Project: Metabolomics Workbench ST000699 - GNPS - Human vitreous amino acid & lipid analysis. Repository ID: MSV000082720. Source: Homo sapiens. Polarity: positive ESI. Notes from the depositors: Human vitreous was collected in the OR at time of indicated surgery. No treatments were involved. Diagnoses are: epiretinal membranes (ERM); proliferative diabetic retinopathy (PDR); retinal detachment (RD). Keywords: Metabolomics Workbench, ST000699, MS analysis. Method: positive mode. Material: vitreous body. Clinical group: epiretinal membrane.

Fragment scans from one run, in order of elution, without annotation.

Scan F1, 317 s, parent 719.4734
163.1092 20
219.1745 833
496.2773 145
702.4507 999

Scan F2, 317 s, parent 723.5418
88.1125 8
102.1294 50
103.1328 6
540.4642 78
540.4855 55
664.4639 189
723.5366 999

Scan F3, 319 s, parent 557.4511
59.0636 275
167.0853 45
177.1078 34
371.2338 33
413.2803 53
479.1909 38
496.9621 120
497.1171 39
522.3647 39
557.4463 999

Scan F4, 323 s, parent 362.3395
57.0719 93
127.1132 90
145.1196 80
163.0733 60
201.1477 600
327.2510 940
345.1765 55
345.2548 60
345.3233 55
362.3380 999

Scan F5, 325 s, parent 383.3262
83.0855 30
125.0965 24
177.1653 39
191.1765 31
240.2299 26
322.9901 25
331.3357 56
349.3462 170
366.3726 999
383.3298 972

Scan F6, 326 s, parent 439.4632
59.0632 125
88.1123 999
133.0840 47
239.1482 659
240.1521 503
352.3595 534
416.2914 83
439.4604 596

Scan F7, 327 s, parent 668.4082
159.0766 66
215.1407 91
231.0786 77
253.1218 88
309.1736 45
539.2628 173
595.3169 248
651.3713 999
651.4130 62
668.4003 194

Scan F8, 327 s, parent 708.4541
88.1131 999
184.0739 33
259.2003 79
621.3494 699
666.2542 63
691.3475 225

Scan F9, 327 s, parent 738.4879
88.1129 156
721.3934 28
738.4860 999

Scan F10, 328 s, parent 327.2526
57.0721 99
127.1076 43
127.1174 128
146.9131 36
153.0693 103
178.9574 52
215.0219 43
224.9699 74
233.0351 142
327.2492 999

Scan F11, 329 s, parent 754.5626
88.1132 140
102.1287 445
103.1361 44
184.0730 999

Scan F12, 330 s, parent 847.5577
219.1740 116
524.2543 24
552.3433 243
630.3211 23
686.3572 52
718.3912 42
770.5114 197
770.5414 34
830.5315 130
847.5550 999

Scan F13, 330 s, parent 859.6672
184.0727 474
413.2644 999
469.3253 796
841.6347 53

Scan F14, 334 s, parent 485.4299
59.0633 341
59.0868 17
69.0715 13
88.1087 10
185.1558 29
215.0230 16
258.9849 17
274.9220 18
485.4333 999

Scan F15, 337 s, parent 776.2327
281.0512 109
341.0147 126
355.0690 368
371.1008 402
429.0901 191
445.1191 260
503.1093 99
519.1346 76
741.1930 120
776.2303 999

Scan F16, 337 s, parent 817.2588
59.0624 130
179.1064 78
219.1705 298
470.2308 49
688.3919 45
743.4594 46
773.1448 36
800.5033 109
800.5228 90
817.2586 999

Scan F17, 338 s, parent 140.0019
54.9901 201
56.9705 105
98.9759 999
116.9867 147

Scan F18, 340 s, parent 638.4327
88.1131 186
223.0509 26
271.2038 32
279.1134 45
335.1749 39
453.1285 32
509.1848 219
565.2488 183
621.3087 999
638.4327 700

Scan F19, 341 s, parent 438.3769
89.0637 103
133.0862 251
151.1044 167
173.0513 107
177.1136 163
239.1478 999
239.1666 168
256.9654 87
421.3488 964
421.4081 167

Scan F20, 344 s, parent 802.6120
203.1436 53
219.1751 999
220.1782 701
673.4028 24
729.4678 102
785.5291 468
799.9769 42

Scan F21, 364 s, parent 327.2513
57.0737 74
59.0662 52
127.1108 66
152.0601 116
153.0714 78
215.0267 72
228.0887 74
233.0396 41
251.0414 43
327.2496 999

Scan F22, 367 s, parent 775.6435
184.0732 242
717.5884 999
775.6373 115

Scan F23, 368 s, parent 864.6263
184.0721 103
503.4006 21
804.5634 55
806.5635 999
847.5245 34
864.6306 58

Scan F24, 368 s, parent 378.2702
118.9199 97
162.9456 257
180.9557 93
222.0236 139
256.9665 102
257.9720 113
264.2697 101
274.9737 85
369.2652 519
378.2740 999

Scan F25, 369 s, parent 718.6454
124.9995 35
184.0733 999
185.0763 313
700.5806 78
716.2834 41

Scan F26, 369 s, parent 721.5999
184.0729 227
185.0763 110
186.0767 67
187.0779 29
188.0806 10
703.5831 7
718.5995 50
719.3110 8
719.5987 8
721.6002 999

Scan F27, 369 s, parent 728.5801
184.0739 298
556.5095 221
680.4949 388
717.5872 999

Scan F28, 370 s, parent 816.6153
184.0732 112
758.5696 999
816.6225 167

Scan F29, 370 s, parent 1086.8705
184.0728 141
556.5052 27
680.4912 105
717.5879 999
739.5735 696
740.5858 41
758.5606 65
805.5393 22
816.5806 49
1086.8723 527

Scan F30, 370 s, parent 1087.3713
184.0720 170
680.4951 104
681.5034 48
717.5903 999
718.5937 544
739.5731 790
740.5756 349
758.5715 46
1083.8765 25
1087.3732 640

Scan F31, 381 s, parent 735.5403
219.1743 999
282.1826 277
327.0863 84
500.3382 95
500.3551 276
610.2684 141
617.1738 330
662.4310 85
718.5095 308
735.5378 991

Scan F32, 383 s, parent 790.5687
184.0732 168
210.9776 13
327.2880 23
579.5287 116
607.5252 14
649.5128 79
734.4783 23
734.5745 13
787.9822 13
790.5693 999

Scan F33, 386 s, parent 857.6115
59.0626 22
219.1740 301
275.2374 154
762.4992 19
792.5546 16
795.4836 29
798.4739 23
813.4993 16
840.5906 61
857.6044 999

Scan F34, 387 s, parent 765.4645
417.1569 39
579.5308 190
580.5358 999
623.3233 91
765.4564 83

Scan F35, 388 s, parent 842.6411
59.0641 30
184.0732 112
757.5565 41
784.5795 999
839.8979 22

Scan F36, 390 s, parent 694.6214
133.0846 26
327.1994 129
579.5344 999
694.6165 958

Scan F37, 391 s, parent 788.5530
184.0724 16
207.9997 26
208.9966 14
579.5363 17
580.5371 11
581.5491 28
603.5358 48
729.4794 108
729.5049 45
788.5477 999

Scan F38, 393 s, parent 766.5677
184.0732 70
579.5330 96
580.5372 132
581.5361 689
625.5201 17
766.5585 999

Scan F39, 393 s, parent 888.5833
579.5107 52
769.5424 307
769.5679 67
825.4832 83
826.2862 41
826.4694 373
828.4622 41
828.5568 83
832.5946 42
888.5851 999

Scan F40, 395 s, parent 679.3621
59.0630 103
617.1334 17
679.3582 999

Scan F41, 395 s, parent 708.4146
88.1126 132
667.1875 30
667.2404 999
667.2849 30
708.4114 544

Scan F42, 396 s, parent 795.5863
184.0729 710
185.0762 90
579.5327 999
579.5833 52
612.5070 87
736.5176 66
778.5344 38
778.5466 73
778.5787 87
782.5359 45

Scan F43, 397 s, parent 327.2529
57.0712 64
57.0770 76
127.1102 79
152.0628 122
171.0692 22
215.0239 115
233.0325 63
251.0452 39
266.9789 68
327.2533 999

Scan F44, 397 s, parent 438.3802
89.0591 159
89.0687 97
133.0852 333
173.0444 203
239.1464 999
274.9731 114
397.2923 205
421.2447 106
421.3474 405
438.3775 766

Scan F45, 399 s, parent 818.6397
184.0726 108
760.5818 999
818.6300 253

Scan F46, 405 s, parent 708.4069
88.1132 166
89.0690 12
133.0821 6
133.0926 16
327.2063 45
579.5217 22
579.5573 7
667.2535 6
691.4142 8
708.4144 999

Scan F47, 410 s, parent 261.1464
98.9755 999
99.9773 360
116.9831 132
140.0038 288
141.0061 90
158.9952 326
159.9995 189
160.0394 346
177.0410 142
201.0254 280

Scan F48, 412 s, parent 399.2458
98.9822 52
180.9781 146
199.0719 254
234.8977 166
256.9618 487
274.9821 65
299.1595 334
299.1892 135
338.9661 999
356.9802 98

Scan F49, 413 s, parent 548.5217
89.0616 62
133.0859 56
195.1227 379
359.3012 39
363.3089 97
468.3959 40
489.2493 32
507.2625 33
531.4022 129
548.5263 999

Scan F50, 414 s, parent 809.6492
184.0732 209
604.5568 15
626.5211 48
722.4676 21
722.4899 19
750.4821 23
750.5196 75
791.6240 13
807.0400 12
809.6451 999

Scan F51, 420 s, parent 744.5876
184.0736 125
263.2352 10
603.5330 485
727.4773 15
744.5779 999

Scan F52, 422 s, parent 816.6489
184.0727 116
185.0725 13
633.5178 20
757.5101 62
760.5816 344
784.5682 9
816.6411 999

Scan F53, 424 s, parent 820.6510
184.0733 123
762.6004 999
820.6525 175

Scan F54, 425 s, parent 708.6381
89.0655 63
117.0941 16
133.0828 104
169.1955 50
177.1071 19
179.1219 26
183.2051 13
377.3115 37
593.5025 47
708.6297 999

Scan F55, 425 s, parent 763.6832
86.0983 25
125.0005 58
184.0742 999
185.0768 442
493.3483 21
510.3567 22
511.3607 36
761.1510 168

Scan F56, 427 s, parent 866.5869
579.5422 24
601.5103 39
725.5041 134
784.5808 999
810.6020 30
866.5839 891

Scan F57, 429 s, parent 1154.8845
184.0706 34
603.5765 74
610.5856 65
610.6131 25
762.6028 515
763.6071 999
764.6059 771
784.5876 259
785.5688 49
1154.8932 344

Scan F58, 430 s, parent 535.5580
252.2679 86
253.2707 86
264.2683 930
265.2719 999
271.2808 21
282.2795 129
283.2826 142
505.5155 55
517.5189 180

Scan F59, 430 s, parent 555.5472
264.2678 152
265.2718 318
266.2747 259
267.2781 94
283.2828 60
284.2848 43
519.5236 82
535.5255 74
537.5331 999
555.5429 193

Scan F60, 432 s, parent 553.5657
252.2678 55
253.2705 50
264.2688 479
265.2722 505
282.2794 72
283.2823 78
505.5172 39
517.5162 144
535.5276 999

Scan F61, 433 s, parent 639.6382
88.1133 411
264.2678 75
510.1917 34
534.5242 248
552.5375 119
566.2538 29
566.3521 34
622.3099 212
622.4148 69
639.6394 999

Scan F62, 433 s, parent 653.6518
102.1277 799
264.2642 36
265.2724 25
413.2774 107
534.5324 454
535.5381 46
536.5263 320
552.5300 129
554.5311 78
653.6522 999

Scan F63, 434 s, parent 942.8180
264.2690 100
282.2775 21
516.5125 63
534.5223 999
552.5333 494

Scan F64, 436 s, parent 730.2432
237.0804 650
311.1019 72
385.1220 25
579.5402 70
580.5383 104
681.1959 270
720.5539 75
721.5493 50
722.5784 37
730.2450 999

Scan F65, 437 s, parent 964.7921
413.2664 173
574.5162 999
964.7925 479

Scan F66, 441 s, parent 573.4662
59.0627 667
102.1288 47
328.2591 53
355.2842 277
356.2881 307
383.3163 631
384.3188 999
411.3475 127
412.3531 404
440.3924 122

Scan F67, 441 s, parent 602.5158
88.1131 839
217.1166 41
411.3429 27
483.3733 25
585.4149 28
602.5204 999

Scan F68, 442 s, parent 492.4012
60.0832 26
102.1286 999
307.1127 46
363.1746 104
419.2366 37
433.1425 35
475.2983 106
492.4060 209

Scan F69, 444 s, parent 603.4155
88.1129 999
89.1218 593
212.2036 102
213.0783 102
223.0492 261
279.1119 175
398.4364 70
484.3824 307
521.3714 239
543.2480 244

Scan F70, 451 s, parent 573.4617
59.0631 904
327.2473 102
355.2876 120
356.2852 326
383.3177 420
384.3184 999
411.3464 192
412.3559 427
459.3119 188
538.4807 114

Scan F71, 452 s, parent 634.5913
133.0865 61
239.1489 203
309.2739 38
313.2780 34
339.2878 24
361.2729 30
599.5057 44
617.4255 30
617.5179 19
634.5949 999

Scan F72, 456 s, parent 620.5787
133.0849 75
217.1242 33
230.2478 248
329.3069 36
359.3144 47
525.2161 50
533.3570 32
538.4073 47
555.2678 117
620.5802 999

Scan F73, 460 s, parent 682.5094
496.2672 75
497.2706 101
552.3309 73
553.3334 187
608.3929 67
609.3953 300
664.4533 37
665.4575 999

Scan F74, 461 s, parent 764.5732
102.1290 187
579.5353 158
764.5703 999

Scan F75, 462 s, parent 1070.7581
607.3865 83
663.4505 999
680.4778 264
1070.7599 143

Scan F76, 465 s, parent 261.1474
98.9771 999
99.9790 212
116.9851 131
139.9991 233
141.0342 108
158.9955 153
159.9922 134
160.0063 307
160.0392 172
200.0216 129

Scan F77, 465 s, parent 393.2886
149.0222 999
150.0263 747
151.0288 567
167.0316 185
168.0361 178
169.0359 78
262.1503 78
272.9356 58
280.1579 58
281.1624 146

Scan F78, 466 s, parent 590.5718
89.0624 36
107.0703 17
133.0853 67
177.1116 38
195.1224 376
200.2373 88
377.3274 26
391.3432 48
573.4194 26
590.5677 999

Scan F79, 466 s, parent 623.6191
59.0625 173
88.1116 53
545.2747 82
565.5534 28
623.6272 999

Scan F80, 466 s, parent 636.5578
337.2733 96
339.2891 108
601.5145 999
619.5227 83
636.5553 210

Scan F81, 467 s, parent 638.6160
339.2791 126
341.2868 108
453.1277 97
509.1886 340
565.2329 147
603.5250 997
621.3082 999
621.3465 110
621.5358 171
638.6160 823

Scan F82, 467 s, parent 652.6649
59.0654 14
88.1132 220
262.1925 43
491.4163 44
565.5651 131
621.3181 49
635.3950 17
635.6262 50
635.6760 50
652.6626 999

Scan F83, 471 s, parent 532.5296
55.0204 30
89.0082 28
143.0161 277
151.0971 34
161.0267 31
329.2136 355
347.2212 33
371.2393 63
515.4103 999
532.5373 58

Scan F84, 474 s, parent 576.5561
59.0630 47
89.0569 91
117.0897 77
133.0862 90
289.2877 34
315.2887 47
332.3131 61
414.2768 41
559.3903 63
576.5526 999

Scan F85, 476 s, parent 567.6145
59.0639 64
88.1124 236
567.6113 999

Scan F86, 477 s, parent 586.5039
88.1121 142
239.2379 22
285.2431 27
313.2715 290
327.2516 21
551.5013 999
569.4268 44

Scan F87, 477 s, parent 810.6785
264.2653 105
579.5365 886
612.5938 61
630.6053 364
630.6331 163
728.5137 54
792.6699 999
793.6193 399
793.6455 355
810.6784 664

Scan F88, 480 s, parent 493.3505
102.1283 485
103.0898 17
103.1310 122
327.2506 57
349.2328 41
420.2420 29
476.2951 32
476.3305 18
491.7511 17
493.3495 999

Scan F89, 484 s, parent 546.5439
89.0612 86
151.0961 509
347.3123 67
355.2833 118
356.2859 222
357.2880 320
383.3110 74
384.3185 127
385.3233 248
546.5445 999

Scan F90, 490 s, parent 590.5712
59.0628 999
60.0654 73
89.0625 66
117.0887 33
133.0862 97
197.2253 21
200.2374 295
264.2628 54
573.3914 36
588.6531 49

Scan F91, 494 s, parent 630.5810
83.0850 9
100.1124 183
411.3350 18
412.3552 19
413.3445 18
440.3809 16
441.3744 13
613.4554 23
613.5312 16
630.5782 999

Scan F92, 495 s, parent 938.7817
149.0231 113
167.0345 40
279.1598 73
391.2834 999
408.3106 43
419.3503 196
475.4140 364
531.4763 73
548.5031 538
938.7783 249

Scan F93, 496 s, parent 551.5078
149.0600 235
150.0631 235
420.3611 163
421.3559 440
422.3647 542
477.4182 499
477.5093 220
478.4243 928
534.4894 233
551.5132 999

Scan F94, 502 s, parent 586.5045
59.0628 54
88.1130 772
327.2523 55
383.3126 55
397.2902 56
413.2657 54
425.3628 117
551.5032 89
569.4254 118
586.4990 999

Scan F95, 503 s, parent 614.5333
88.1132 50
313.2728 185
327.2889 716
341.3050 207
579.5327 999
597.5436 65

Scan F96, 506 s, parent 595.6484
59.0635 118
88.1138 867
205.1676 87
310.3109 101
311.3162 85
518.4695 189
560.5533 68
578.4958 477
578.5911 238
595.6464 999

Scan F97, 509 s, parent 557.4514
59.0626 385
167.0797 34
167.1164 29
167.1519 59
372.2257 25
413.2671 93
496.9381 22
522.4805 67
540.1562 61
557.4514 999

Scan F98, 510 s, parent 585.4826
59.0625 276
100.1126 14
149.0261 17
195.0326 15
195.1840 19
225.0070 16
508.3394 23
525.4753 40
532.2003 40
585.4808 999

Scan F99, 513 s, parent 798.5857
113.1320 25
149.0228 183
167.0344 69
261.1490 38
279.1588 92
391.2834 999
408.3077 29

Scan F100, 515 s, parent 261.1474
98.9758 999
99.9794 198
139.9992 198
141.0004 186
158.9959 235
159.0320 278
159.9965 137
160.0371 249
177.0062 87
201.0590 151
